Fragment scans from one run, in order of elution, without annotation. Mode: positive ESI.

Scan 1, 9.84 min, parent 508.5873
Mass                 RelativeIntensity
-----------------------------------------
144.083              4.8
149.058              5.8
164.155              5.4
202.860              5.3
210.115              5.9
254.137              4.8
256.261              5.2
307.025              4.9
314.240              4.9
377.211              5.8
379.030              5.4
431.183              5.3
490.255              6.3
491.357              5.2
492.548              4.9
499.366              7.5
505.298              5.4
505.415              7.4
505.988              5.6
506.270              7.3
506.583              5.4
508.580              100.0

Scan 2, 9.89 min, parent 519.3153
Mass                 RelativeIntensity
-----------------------------------------
240.039              2.5
241.045              4.1
263.095              1.1
269.079              4.5
270.087              3.9
308.095              1.7
309.114              1.1
314.117              1.4
337.140              6.7
338.144              2.1
368.242              1.3
445.237              5.4
446.238              3.8
474.277              2.8
475.289              2.6
516.115              1.2
516.343              1.3
516.511              1.3
517.236              1.7
517.371              2.9
517.504              1.2
519.309              100.0

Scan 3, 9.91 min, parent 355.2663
Mass                 RelativeIntensity
-----------------------------------------
138.029              2.4
180.941              2.9
183.103              4.2
200.953              3.8
217.092              3.4
227.048              3.4
286.895              2.2
293.260              2.2
313.129              2.2
319.298              3.2
331.302              2.9
332.301              2.3
353.280              10.3
355.261              100.0

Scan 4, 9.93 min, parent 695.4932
Mass                 RelativeIntensity
-----------------------------------------
121.101              45.7
141.051              39.6
163.153              38.8
250.261              39.6
288.922              42.2
321.139              37.1
395.281              49.1
396.296              37.9
414.230              38.8
417.261              42.2
424.325              39.6
424.910              44.8
439.239              100.0
445.293              42.2
476.905              48.2
524.175              37.1
560.876              38.8
627.448              43.9
656.497              43.9
681.504              40.5
692.469              48.2
693.470              63.8

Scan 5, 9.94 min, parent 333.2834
Mass                 RelativeIntensity
-----------------------------------------
93.073               9.7
95.085               8.1
107.084              8.9
109.067              8.5
129.987              7.9
131.084              19.7
136.151              8.8
149.093              16.1
159.129              7.8
175.147              15.5
177.165              13.3
185.132              9.7
191.180              12.3
199.033              7.9
203.183              11.4
217.202              8.8
259.081              8.4
259.238              10.1
269.224              9.7
287.237              67.0
292.269              10.6
333.280              100.0

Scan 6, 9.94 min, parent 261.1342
Mass                 RelativeIntensity
-----------------------------------------
217.045              9.3
221.152              5.8
230.087              7.5
232.858              5.5
240.262              6.2
255.903              4.9
258.281              6.5
259.078              6.6
259.126              5.4
259.206              5.5
259.278              7.6
261.131              100.0

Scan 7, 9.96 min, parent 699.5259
Mass                 RelativeIntensity
-----------------------------------------
128.065              5.4
158.966              16.7
226.952              17.3
283.256              6.8
307.268              6.0
351.939              6.0
417.262              11.0
418.271              11.0
424.307              5.4
425.904              6.2
426.319              5.6
430.916              13.9
445.287              9.1
498.901              8.6
530.359              6.8
540.750              7.0
548.809              6.4
560.970              5.6
566.882              10.4
695.482              12.3
696.494              6.3
699.516              100.0

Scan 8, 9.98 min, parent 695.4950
Mass                 RelativeIntensity
-----------------------------------------
67.904               78.3
149.985              65.1
163.039              100.0
165.130              68.7
189.172              73.5
209.155              60.2
220.936              100.0
228.117              57.8
251.071              57.8
288.920              77.1
332.850              55.4
373.113              61.4
413.262              86.7
417.267              79.5
423.319              95.1
440.247              61.4
440.276              87.9
441.250              68.7
445.296              62.6
509.336              65.1
541.319              57.8
650.104              60.2

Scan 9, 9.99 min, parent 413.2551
Mass                 RelativeIntensity
-----------------------------------------
113.095              21.1
125.127              22.2
136.116              24.2
151.072              23.7
159.079              22.7
166.093              25.2
177.093              25.2
186.227              20.6
189.106              27.8
205.202              21.1
243.143              28.9
256.140              27.3
258.156              27.8
273.184              27.8
280.076              22.2
341.721              21.1
381.287              48.4
410.320              43.8
410.469              87.1
411.230              57.7
411.303              22.2
411.475              100.0

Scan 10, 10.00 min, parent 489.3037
Mass                 RelativeIntensity
-----------------------------------------
147.111              5.7
148.000              5.2
150.068              5.9
183.022              6.4
209.129              5.3
217.125              5.0
229.165              5.8
239.104              4.9
243.112              6.7
298.161              4.6
335.094              5.9
408.301              5.9
413.262              5.5
413.485              5.2
415.239              4.6
424.177              4.6
429.272              15.5
447.176              5.0
486.274              4.9
487.317              9.7
487.390              9.5
489.298              100.0

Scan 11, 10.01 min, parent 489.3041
Mass                 RelativeIntensity
-----------------------------------------
121.133              17.8
172.168              19.8
191.232              18.1
213.185              17.1
216.213              17.8
227.012              46.3
275.205              21.1
283.217              16.4
289.003              34.2
305.333              19.8
356.240              16.4
391.166              18.1
392.422              16.8
429.386              100.0
469.235              19.5
470.227              17.4
486.436              21.5
486.505              19.8
486.920              19.1
487.382              23.8
487.408              31.9
487.453              36.2

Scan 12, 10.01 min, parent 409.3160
Mass                 RelativeIntensity
-----------------------------------------
107.112              36.0
137.097              34.8
149.174              31.1
151.114              100.0
165.136              33.7
175.122              30.3
179.156              52.8
180.159              26.2
187.161              33.0
189.142              30.7
191.157              39.7
201.179              32.2
201.217              28.5
204.157              28.8
205.175              26.2
217.182              27.3
229.185              63.7
243.207              26.6
271.236              31.5
285.260              38.9
287.275              42.3
407.403              27.0

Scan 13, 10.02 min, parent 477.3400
Mass                 RelativeIntensity
-----------------------------------------
123.140              55.3
133.101              64.7
135.118              47.1
168.990              60.0
243.280              62.4
248.075              51.8
255.275              64.7
263.316              49.4
293.230              60.0
308.947              56.5
333.371              47.1
376.279              56.5
379.460              76.5
381.296              50.6
411.339              63.6
441.873              51.8
449.361              51.8
459.408              68.2
462.961              47.1
474.431              74.1
475.234              60.0
475.448              100.0

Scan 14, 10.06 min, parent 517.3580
Mass                 RelativeIntensity
-----------------------------------------
164.199              19.5
249.134              24.4
251.271              23.3
275.186              17.9
305.215              33.6
343.212              17.2
346.243              17.2
361.290              87.8
363.212              19.9
403.106              17.9
413.373              20.6
414.390              17.6
417.364              22.5
418.366              39.3
472.441              17.2
473.380              19.9
473.447              100.0
474.390              17.6
474.450              71.0
475.363              17.6
515.466              17.9
515.516              31.3

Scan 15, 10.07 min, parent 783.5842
Mass                 RelativeIntensity
-----------------------------------------
301.222              7.8
393.404              100.0
394.406              31.4
395.410              5.7
413.376              41.6
414.380              13.8
415.383              6.4

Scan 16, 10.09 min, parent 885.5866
Mass                 RelativeIntensity
-----------------------------------------
413.378              34.4
414.382              12.6
415.384              4.1
494.698              19.9
495.433              100.0
495.700              5.8
496.438              44.3
497.439              6.7

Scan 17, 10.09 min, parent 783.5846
Mass                 RelativeIntensity
-----------------------------------------
189.143              4.8
191.172              4.7
228.161              5.3
282.247              4.5
301.316              6.2
342.258              4.5
355.974              4.5
363.031              7.6
385.291              4.4
393.403              100.0
394.407              25.1
395.412              7.5
413.377              51.2
414.379              6.6
473.458              4.4
480.221              4.8
567.045              4.4
615.662              4.8
699.510              4.8
736.766              5.5
757.156              4.6
781.738              6.9

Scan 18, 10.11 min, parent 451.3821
Mass                 RelativeIntensity
-----------------------------------------
301.222              5.8
320.195              4.5
337.030              4.1
413.379              100.0
414.381              8.9
449.415              5.1

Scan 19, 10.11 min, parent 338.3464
Mass                 RelativeIntensity
-----------------------------------------
97.124               36.5
100.107              32.8
111.106              29.2
149.171              26.3
151.955              64.9
163.189              59.1
168.941              34.3
170.199              58.4
181.218              47.4
191.193              41.6
201.033              29.9
205.248              29.9
207.163              27.0
210.191              29.9
212.254              29.2
224.937              33.6
253.209              34.3
254.315              52.5
268.338              54.0
295.139              45.3
297.269              42.3
321.401              100.0

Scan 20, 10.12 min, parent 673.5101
Mass                 RelativeIntensity
-----------------------------------------
115.133              35.2
123.149              34.4
159.011              39.8
165.172              39.1
175.160              34.4
177.154              36.7
227.014              63.3
260.294              41.4
265.138              34.4
267.038              36.7
301.222              36.0
368.299              35.2
381.149              36.7
389.357              38.3
395.384              97.7
405.030              35.2
423.421              100.0
470.077              50.8
536.390              40.6
625.579              35.2
631.027              49.2
671.565              55.5

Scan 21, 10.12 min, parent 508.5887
Mass                 RelativeIntensity
-----------------------------------------
122.102              59.7
125.917              61.1
127.072              68.1
159.004              51.4
203.200              62.5
208.975              54.2
211.095              73.6
218.076              55.6
244.860              63.9
254.868              59.7
260.199              68.1
261.144              61.1
266.869              65.3
301.323              52.8
413.378              100.0
422.341              54.2
426.918              56.9
441.422              59.7
492.494              54.2
492.711              59.7
501.035              62.5
505.957              65.3

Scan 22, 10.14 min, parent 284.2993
Mass                 RelativeIntensity
-----------------------------------------
72.923               86.0
81.031               86.0
92.125               84.2
131.971              82.5
143.129              82.5
154.874              82.5
177.202              82.5
199.130              80.7
209.072              94.7
232.000              100.0
242.052              87.7
251.203              91.2
262.197              80.7
265.298              93.0
266.882              93.0
282.317              80.7

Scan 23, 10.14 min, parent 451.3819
Mass                 RelativeIntensity
-----------------------------------------
171.172              26.6
185.233              32.3
217.240              27.2
219.864              23.4
220.204              25.3
241.248              28.5
255.226              26.6
271.137              24.0
278.141              26.6
281.321              26.6
298.161              27.9
342.350              27.2
371.372              28.5
391.406              29.7
393.421              24.0
413.485              100.0
419.487              28.5
429.279              24.7
444.470              25.3
448.542              23.4
449.432              24.0
449.547              54.4

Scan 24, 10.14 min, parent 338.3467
Mass                 RelativeIntensity
-----------------------------------------
107.139              69.8
111.145              61.9
139.184              63.5
147.166              100.0
149.175              68.3
165.099              71.4
171.115              61.9
185.990              71.4
186.169              63.5
194.216              66.7
246.236              82.5
298.140              77.8
317.349              81.0

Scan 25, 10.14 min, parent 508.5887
Mass                 RelativeIntensity
-----------------------------------------
151.153              74.6
159.205              65.1
177.186              61.9
191.168              68.2
196.224              100.0
219.215              68.2
227.077              76.2
272.272              73.0
278.174              66.6
289.947              85.7
323.901              61.9
369.768              74.6
410.095              65.1
425.833              84.1
443.103              98.4
448.530              71.4
451.693              63.5
461.481              73.0
502.361              76.2
504.089              69.8
506.806              68.2
506.837              69.8

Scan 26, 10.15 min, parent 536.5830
Mass                 RelativeIntensity
-----------------------------------------
126.896              81.4
129.021              67.1
184.995              58.6
187.218              60.0
201.056              57.1
227.069              60.0
229.198              54.3
253.309              55.7
271.199              62.8
307.326              54.3
318.983              54.3
386.404              60.0
395.473              64.3
397.475              65.7
397.653              58.6
401.027              62.8
495.573              100.0
497.571              58.6
520.808              74.3
534.629              55.7
534.697              55.7
534.904              57.1

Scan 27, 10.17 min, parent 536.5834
Mass                 RelativeIntensity
-----------------------------------------
155.186              78.1
200.108              85.4
201.075              72.7
207.141              74.5
209.258              76.3
227.080              100.0
245.992              96.4
257.236              87.2
294.961              85.4
358.198              74.5
372.347              78.1
382.005              89.1
403.165              78.1
405.155              80.0
410.393              76.3
433.467              72.7
454.039              76.3
497.268              78.1
533.352              74.5
533.899              76.3
534.620              94.5
534.852              90.9

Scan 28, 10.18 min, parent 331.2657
Mass                 RelativeIntensity
-----------------------------------------
111.142              34.2
151.155              33.3
151.182              58.3
153.171              42.5
159.046              32.5
159.833              38.4
184.984              49.2
189.188              35.8
199.205              37.5
250.018              31.7
254.003              30.8
266.102              33.3
267.197              33.3
269.183              35.0
269.316              33.3
294.257              40.0
295.348              37.5
308.334              31.7
313.300              31.7
328.019              38.4
329.262              34.2
329.336              100.0

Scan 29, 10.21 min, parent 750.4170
Mass                 RelativeIntensity
-----------------------------------------
227.074              8.9
263.320              4.8
427.514              5.1
470.505              6.0
531.621              4.9
593.476              4.9
602.086              5.2
654.684              4.8
655.685              5.4
661.143              6.3
661.952              5.1
691.600              4.9
693.725              15.4
694.717              9.5
695.698              4.9
709.760              100.0
710.764              51.5
711.761              98.8
712.766              17.7
715.142              5.2
747.237              4.9
748.259              5.5

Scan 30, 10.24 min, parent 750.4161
Mass                 RelativeIntensity
-----------------------------------------
227.017              9.0
387.321              4.0
391.453              4.3
683.609              5.0
693.533              4.9
695.528              4.9
709.569              100.0
710.570              41.7
711.570              61.3
712.566              24.9
713.560              4.6

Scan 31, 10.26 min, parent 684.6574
Mass                 RelativeIntensity
-----------------------------------------
158.962              9.7
163.146              8.7
206.138              8.8
226.952              16.5
252.265              11.4
264.266              11.9
264.329              8.3
270.212              8.5
275.201              8.7
282.279              27.9
303.093              8.7
425.835              8.5
433.317              8.3
615.490              14.1
616.490              15.0
619.441              8.5
648.643              11.2
666.635              17.7
667.640              27.9
681.452              10.9
682.774              10.0
684.649              100.0

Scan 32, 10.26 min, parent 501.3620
Mass                 RelativeIntensity
-----------------------------------------
105.071              20.0
148.015              45.7
150.014              19.6
158.967              22.9
175.015              21.6
182.901              15.9
226.952              100.0
228.951              15.9
280.083              15.9
299.159              19.6
316.197              18.4
321.860              17.2
364.099              19.6
364.247              17.6
389.837              18.4
434.184              20.0
437.237              18.0
458.131              17.2
466.304              17.6
473.062              16.3
499.243              27.8
499.515              19.2

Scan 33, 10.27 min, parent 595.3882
Mass                 RelativeIntensity
-----------------------------------------
136.088              7.1
179.083              10.3
184.886              7.3
217.113              7.1
226.957              15.0
253.865              7.1
284.295              7.7
285.306              8.4
310.312              17.7
311.323              9.4
312.348              7.8
339.293              11.8
390.235              7.5
447.914              7.5
456.837              11.2
550.550              9.3
558.573              7.0
592.382              9.4
593.013              9.8
593.392              9.6
593.594              10.3
595.382              100.0

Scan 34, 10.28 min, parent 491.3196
Mass                 RelativeIntensity
-----------------------------------------
144.080              1.4
158.963              2.0
226.951              2.5
253.160              1.6
267.236              1.4
288.923              1.3
309.141              1.6
320.159              1.5
357.972              1.4
409.818              1.3
433.299              2.5
445.367              1.6
449.325              1.5
476.462              1.4
488.281              1.9
488.326              3.2
489.176              1.9
489.291              2.5
489.341              1.8
489.388              2.6
489.426              2.2
491.315              100.0

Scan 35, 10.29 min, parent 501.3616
Mass                 RelativeIntensity
-----------------------------------------
148.011              10.4
149.018              5.9
158.967              8.0
184.897              7.0
185.882              6.5
191.087              7.3
210.118              6.3
223.128              5.9
226.953              36.6
289.212              6.3
317.246              5.9
320.867              7.4
336.133              5.9
348.888              6.7
353.228              6.2
359.367              7.9
362.932              15.0
388.859              11.7
398.225              8.1
431.314              6.0
499.343              13.3
501.356              100.0

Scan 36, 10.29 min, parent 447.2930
Mass                 RelativeIntensity
-----------------------------------------
131.083              6.7
149.019              5.8
158.968              6.9
174.902              6.3
203.103              8.1
217.160              6.3
257.188              7.2
289.185              7.2
303.145              7.3
381.295              6.4
389.323              6.6
399.206              5.7
417.280              5.5
433.168              5.4
444.315              13.3
444.453              4.6
445.230              5.7
445.341              11.3
445.465              5.4
447.289              100.0

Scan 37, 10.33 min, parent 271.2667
Mass                 RelativeIntensity
-----------------------------------------
103.075              5.0
107.061              6.9
111.121              4.6
117.092              11.2
145.122              4.5
151.145              4.6
152.148              5.1
158.961              5.7
159.137              5.4
192.181              4.9
196.956              4.7
199.135              5.6
215.092              4.6
219.142              6.2
219.212              5.6
227.127              4.6
232.167              5.6
243.234              6.7
247.856              4.8
255.042              4.6
269.150              6.3
271.265              100.0

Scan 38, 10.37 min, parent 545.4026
Mass                 RelativeIntensity
-----------------------------------------
151.865              7.0
170.105              6.1
188.130              6.9
200.950              7.5
202.854              6.7
226.966              6.7
245.842              6.1
282.161              6.1
377.146              6.2
387.280              5.8
403.238              7.2
417.298              5.9
418.286              19.2
418.318              8.0
419.297              5.9
430.748              6.4
481.266              6.1
523.333              6.4
542.843              9.5
543.415              8.3
543.458              6.7
545.397              100.0

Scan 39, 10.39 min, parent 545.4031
Mass                 RelativeIntensity
-----------------------------------------
137.096              6.3
146.034              9.9
146.113              4.8
148.088              5.1
149.097              6.3
226.945              5.3
243.936              5.1
250.974              5.1
301.139              5.1
342.225              5.9
347.125              5.3
349.145              5.8
374.883              5.2
418.287              5.5
419.290              13.9
478.999              5.9
481.267              10.6
541.144              5.1
543.246              5.3
543.358              7.5
543.424              4.9
545.397              100.0

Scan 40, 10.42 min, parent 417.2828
Mass                 RelativeIntensity
-----------------------------------------
111.110              51.1
125.118              46.7
174.905              53.3
189.078              43.3
207.073              43.3
216.914              43.3
217.104              46.7
280.889              38.9
295.091              48.9
300.783              55.6
317.150              46.7
325.853              43.3
349.187              53.3
353.172              45.6
373.793              47.8
402.886              42.2
414.271              38.9
414.327              38.9
414.432              63.4
415.262              87.8
415.318              100.0

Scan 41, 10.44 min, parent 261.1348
Mass                 RelativeIntensity
-----------------------------------------
139.988              4.7
147.118              5.7
220.103              4.2
241.189              4.3
258.276              3.9
259.039              4.0
259.081              3.8
259.114              5.5
259.280              8.6
261.131              100.0

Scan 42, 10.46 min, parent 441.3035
Mass                 RelativeIntensity
-----------------------------------------
158.973              55.2
166.095              56.6
183.140              55.2
227.105              57.9
243.985              61.8
255.143              52.6
274.119              53.9
275.103              71.0
308.875              59.2
309.099              48.7
313.185              53.9
315.160              52.6
329.239              55.2
341.191              59.2
350.268              52.6
352.178              57.9
371.149              55.2
394.449              56.6
438.229              61.8
439.230              75.0
439.298              100.0
439.334              57.9

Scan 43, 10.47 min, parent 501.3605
Mass                 RelativeIntensity
-----------------------------------------
141.017              16.7
147.019              16.4
158.964              27.1
166.088              17.0
184.888              14.5
185.897              13.3
195.044              13.0
226.951              100.0
296.871              13.6
304.175              12.7
305.158              14.5
319.127              13.3
320.859              33.0
332.824              13.3
333.125              15.1
362.928              19.4
375.286              24.4
415.320              13.0
430.924              13.3
458.945              16.7
462.280              15.1
468.295              17.9

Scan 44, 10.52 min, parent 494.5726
Mass                 RelativeIntensity
-----------------------------------------
105.888              47.2
138.172              48.2
149.173              51.9
159.010              51.9
172.162              47.2
179.110              46.3
205.174              46.3
217.175              57.4
220.993              40.8
227.011              100.0
325.327              45.4
327.288              41.7
381.239              45.4
393.426              47.2
417.384              50.0
418.394              48.2
424.402              43.5
451.906              49.1
453.909              63.9
465.913              48.2
492.530              43.5
492.676              83.4

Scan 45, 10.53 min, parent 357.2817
Mass                 RelativeIntensity
-----------------------------------------
166.207              23.9
181.167              22.2
203.124              23.9
250.181              26.1
255.269              26.7
271.979              22.2
277.207              23.3
278.219              22.8
282.254              22.2
282.348              26.1
300.374              96.1
309.204              23.3
311.258              26.7
313.259              22.8
315.344              29.4
343.895              24.4
354.087              22.2
355.066              27.8
355.273              23.3
355.305              76.1
355.337              100.0
355.377              86.7

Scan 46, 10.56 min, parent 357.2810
Mass                 RelativeIntensity
-----------------------------------------
133.116              22.7
139.171              23.2
152.091              19.0
159.002              19.9
175.058              16.7
183.948              17.6
218.971              16.7
229.095              16.7
265.072              16.7
289.005              22.7
291.295              25.9
300.367              25.5
315.251              17.6
316.337              22.7
319.268              24.1
320.909              18.1
327.295              17.6
328.308              19.0
336.955              19.0
355.266              18.5
355.317              38.0
355.381              100.0

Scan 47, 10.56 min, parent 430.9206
Mass                 RelativeIntensity
-----------------------------------------
90.998               6.7
149.101              6.0
151.152              6.3
159.008              13.9
184.938              5.6
188.151              5.7
220.964              5.4
227.013              100.0
228.017              6.7
230.815              5.3
252.952              8.8
253.232              5.9
283.226              7.9
295.023              12.6
295.102              7.0
362.980              5.9
370.899              8.4
415.352              5.9
428.456              5.3
429.283              10.9
429.366              7.6

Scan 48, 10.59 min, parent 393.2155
Mass                 RelativeIntensity
-----------------------------------------
145.141              40.4
147.155              38.3
169.109              41.5
191.155              59.6
205.161              55.3
217.187              46.8
227.016              100.0
243.169              48.9
257.226              51.1
306.271              40.4
319.278              44.7
364.342              51.1
391.270              48.9
391.356              38.3
391.400              48.9

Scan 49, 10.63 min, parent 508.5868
Mass                 RelativeIntensity
-----------------------------------------
221.122              1.7
226.950              2.6
236.859              1.5
256.299              1.7
263.129              1.7
283.108              1.9
285.292              1.5
323.157              1.5
371.157              2.5
372.160              1.8
373.219              1.6
421.242              1.5
426.269              1.5
437.231              2.1
439.307              2.1
441.299              21.2
442.302              4.4
442.353              1.8
456.134              1.5
505.950              1.5
506.348              1.6
508.581              100.0

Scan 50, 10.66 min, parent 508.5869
Mass                 RelativeIntensity
-----------------------------------------
150.126              1.6
184.884              1.6
195.075              1.8
226.949              3.5
250.907              1.6
260.887              1.7
271.315              1.7
275.158              1.6
306.892              4.4
308.102              1.7
437.236              1.6
441.298              21.3
442.298              2.2
443.307              2.6
459.216              1.8
469.316              1.7
470.273              1.7
490.544              1.6
506.371              1.8
506.529              1.7
506.567              3.7
508.580              100.0

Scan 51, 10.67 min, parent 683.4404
Mass                 RelativeIntensity
-----------------------------------------
171.995              10.7
179.170              7.0
225.088              7.0
227.865              7.5
231.112              8.4
240.265              7.5
249.050              7.2
261.141              8.5
263.104              6.7
264.270              7.0
277.172              7.5
282.285              17.9
466.995              6.9
571.354              6.7
613.335              8.7
614.346              11.8
615.499              11.6
616.567              8.2
666.633              17.4
667.641              9.7
679.567              7.5
683.431              100.0

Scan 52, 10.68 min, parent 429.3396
Mass                 RelativeIntensity
-----------------------------------------
158.963              9.9
226.951              59.4
227.956              2.4
362.928              3.6
427.229              3.2
427.276              3.8
427.305              4.0
427.363              2.6
429.334              100.0

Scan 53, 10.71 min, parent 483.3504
Mass                 RelativeIntensity
-----------------------------------------
135.001              5.4
202.021              5.9
210.048              6.6
211.090              6.7
229.050              7.3
229.101              7.8
243.938              5.8
279.230              5.8
311.194              7.7
319.135              5.5
329.062              6.7
349.192              6.2
378.939              5.5
404.957              6.1
441.300              48.0
442.298              39.6
477.352              5.7
480.550              28.2
481.262              60.5
481.359              6.1
481.555              19.4
483.344              100.0

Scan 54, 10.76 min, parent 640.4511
Mass                 RelativeIntensity
-----------------------------------------
159.010              73.4
165.055              60.9
173.193              84.3
214.198              81.2
266.023              73.4
285.294              95.3
301.283              95.3
302.200              75.0
311.376              60.9
312.377              62.5
351.311              60.9
374.237              65.6
393.320              64.0
417.346              71.8
438.413              82.8
476.486              64.0
500.945              75.0
508.256              75.0
591.586              62.5
612.045              87.5
614.041              100.0
630.116              73.4

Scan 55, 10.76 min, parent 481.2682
Mass                 RelativeIntensity
-----------------------------------------
159.002              17.1
188.110              23.6
209.090              12.7
218.161              21.8
259.115              15.3
277.972              16.4
282.246              13.1
289.170              20.7
301.069              16.0
315.230              13.4
331.258              18.9
345.324              12.4
346.000              18.5
434.977              16.7
441.403              100.0
442.402              42.2
443.413              9.4
478.419              14.9
479.466              20.4

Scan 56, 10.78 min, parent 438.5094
Mass                 RelativeIntensity
-----------------------------------------
165.050              28.9
185.937              33.8
230.279              38.0
241.179              32.4
251.719              30.3
261.189              32.4
270.035              31.7
270.068              32.4
301.042              36.6
312.825              28.9
337.295              31.0
353.269              35.9
371.254              100.0
372.256              57.0
393.431              31.7
394.865              37.3
396.001              33.8
401.203              29.6
407.732              33.1
413.342              33.8
419.855              37.3
429.461              40.1

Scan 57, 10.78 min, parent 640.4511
Mass                 RelativeIntensity
-----------------------------------------
107.104              65.0
131.019              63.6
158.190              49.4
217.218              62.4
227.004              100.0
231.117              55.8
242.991              57.1
255.303              54.5
259.968              49.4
297.131              54.5
301.239              54.5
305.228              53.3
353.306              58.5
371.261              53.3
373.264              58.5
389.229              54.5
470.039              59.7
503.488              53.3
537.534              61.0
637.445              53.3
638.132              70.1
638.770              94.8

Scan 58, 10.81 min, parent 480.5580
Mass                 RelativeIntensity
-----------------------------------------
228.268              10.3
242.294              9.4
256.306              11.9
299.190              9.6
307.265              10.5
315.108              11.9
315.147              9.8
327.073              8.9
343.223              15.3
344.229              15.5
369.167              11.4
394.299              11.2
431.298              9.8
432.295              13.7
439.191              9.6
441.299              83.8
442.299              37.9
474.813              11.6
477.255              10.5
477.335              13.2
478.337              13.9
480.554              100.0

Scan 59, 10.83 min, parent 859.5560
Mass                 RelativeIntensity
-----------------------------------------
227.011              11.5
241.179              10.0
260.275              9.6
411.506              9.8
431.019              12.4
431.362              17.3
432.370              20.4
433.378              55.8
434.376              11.8
435.394              13.6
441.403              67.8
442.401              17.6
449.375              100.0
450.381              37.8
451.390              14.0
524.944              12.4
525.528              11.1
660.949              16.7
691.687              11.8
855.732              11.1
856.287              10.2
857.740              14.7

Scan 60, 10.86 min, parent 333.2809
Mass                 RelativeIntensity
-----------------------------------------
119.113              22.2
130.019              43.3
159.009              22.8
175.073              21.1
193.163              26.3
198.025              25.7
227.007              26.3
259.162              21.6
262.738              28.6
263.195              29.8
266.030              28.1
267.020              24.6
302.324              25.1
331.178              71.4
331.214              100.0
331.300              78.4

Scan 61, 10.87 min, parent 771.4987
Mass                 RelativeIntensity
-----------------------------------------
159.000              83.2
211.251              37.0
227.006              100.0
262.222              37.8
340.246              39.5
354.324              39.5
431.012              60.5
435.960              37.0
465.375              37.0
470.415              49.6
499.022              90.8
500.002              56.3
507.407              37.8
525.400              39.5
559.427              48.7
567.038              55.5
613.497              38.6
635.014              41.2
693.070              37.0
706.796              51.2
707.813              47.9
769.666              37.0

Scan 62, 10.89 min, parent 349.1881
Mass                 RelativeIntensity
-----------------------------------------
145.993              87.2
223.145              100.0
275.177              97.9
305.241              97.9
327.125              74.4
347.196              91.5
347.261              80.8

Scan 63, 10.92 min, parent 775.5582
Mass                 RelativeIntensity
-----------------------------------------
147.159              42.7
155.109              30.4
227.009              72.5
347.256              31.0
371.197              28.1
379.182              27.5
385.374              29.3
465.378              29.8
469.406              72.0
470.413              39.8
479.405              32.2
503.032              27.5
535.399              32.8
546.598              28.1
651.520              26.9
706.800              100.0
717.889              29.3
771.680              29.8
771.721              31.6
772.679              49.1
773.682              35.1
773.759              31.0

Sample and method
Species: Cyanobacteria
Mass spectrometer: maXis
Preparation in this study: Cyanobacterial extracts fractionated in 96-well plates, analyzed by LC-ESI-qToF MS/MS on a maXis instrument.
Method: LC-ESI-qToF MS/MS, maXis
Project: Cyanobacteria
MassIVE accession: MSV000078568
